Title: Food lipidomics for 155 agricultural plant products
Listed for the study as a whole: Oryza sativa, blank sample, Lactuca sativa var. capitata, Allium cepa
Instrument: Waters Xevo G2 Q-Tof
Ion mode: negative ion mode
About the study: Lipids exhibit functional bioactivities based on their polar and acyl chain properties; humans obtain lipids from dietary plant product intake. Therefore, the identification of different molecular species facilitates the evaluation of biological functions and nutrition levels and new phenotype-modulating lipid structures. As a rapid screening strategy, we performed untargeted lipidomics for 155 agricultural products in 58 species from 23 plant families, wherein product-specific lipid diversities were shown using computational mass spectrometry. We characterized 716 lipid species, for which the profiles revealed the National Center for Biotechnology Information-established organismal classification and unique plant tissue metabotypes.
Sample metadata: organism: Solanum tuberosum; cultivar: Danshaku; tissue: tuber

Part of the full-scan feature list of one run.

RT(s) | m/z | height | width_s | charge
220 | 144.923 | 1.5e2 | 9 | -
220 | 936.518 | 1.4e2 | 2 | -
222 | 1036.575 | 4.4e2 | 5 | -
222 | 134.894 | 2.2e2 | 7 | -
222 | 324.713 | 1.6e2 | 9 | -
223 | 975.562 | 3.2e2 | 5 | -
223 | 322.716 | 1.7e2 | 6 | -
224 | 843.547 | 2.9e2 | 4 | -
224 | 144.055 | 1.5e2 | 5 | -
225 | 812.490 | 2.4e2 | 10 | -
226 | 933.505 | 4.3e2 | 5 | -
226 | 299.202 | 1.8e2 | 8 | -
226 | 485.277 | 1.4e2 | 10 | -
227 | 830.464 | 3.3e2 | 6 | -
228 | 827.564 | 3.6e2 | 8 | -
228 | 839.570 | 1.5e2 | 4 | -
230 | 844.536 | 2.8e2 | 8 | -
230 | 106.042 | 1.4e2 | 13 | -
230 | 698.464 | 4.8e2 | 5 | -
230 | 683.467 | 4.1e2 | 5 | -
230 | 774.545 | 3.4e2 | 8 | -
230 | 787.537 | 2.5e2 | 5 | -
231 | 142.885 | 4.8e2 | 5 | -
231 | 815.511 | 2.7e2 | 9 | -
231 | 101.933 | 2.3e2 | 3 | -
231 | 191.021 | 1.9e2 | 9 | -
232 | 686.479 | 3.0e2 | 5 | -
233 | 913.591 | 4.2e2 | 7 | -
233 | 789.535 | 2.3e2 | 8 | -
233 | 812.542 | 2.0e2 | 4 | -
233 | 1102.601 | 2.6e2 | 4 | -
233 | 1027.591 | 2.2e2 | 5 | -
233 | 820.534 | 1.6e2 | 5 | -
233 | 773.527 | 1.3e2 | 6 | -
234 | 742.546 | 4.7e2 | 3 | -
234 | 322.711 | 1.7e2 | 7 | -
234 | 697.487 | 1.2e2 | 4 | -
234 | 1023.635 | 4.2e2 | 4 | -
235 | 1040.526 | 1.5e2 | 6 | -
235 | 115.922 | 1.2e2 | 7 | -
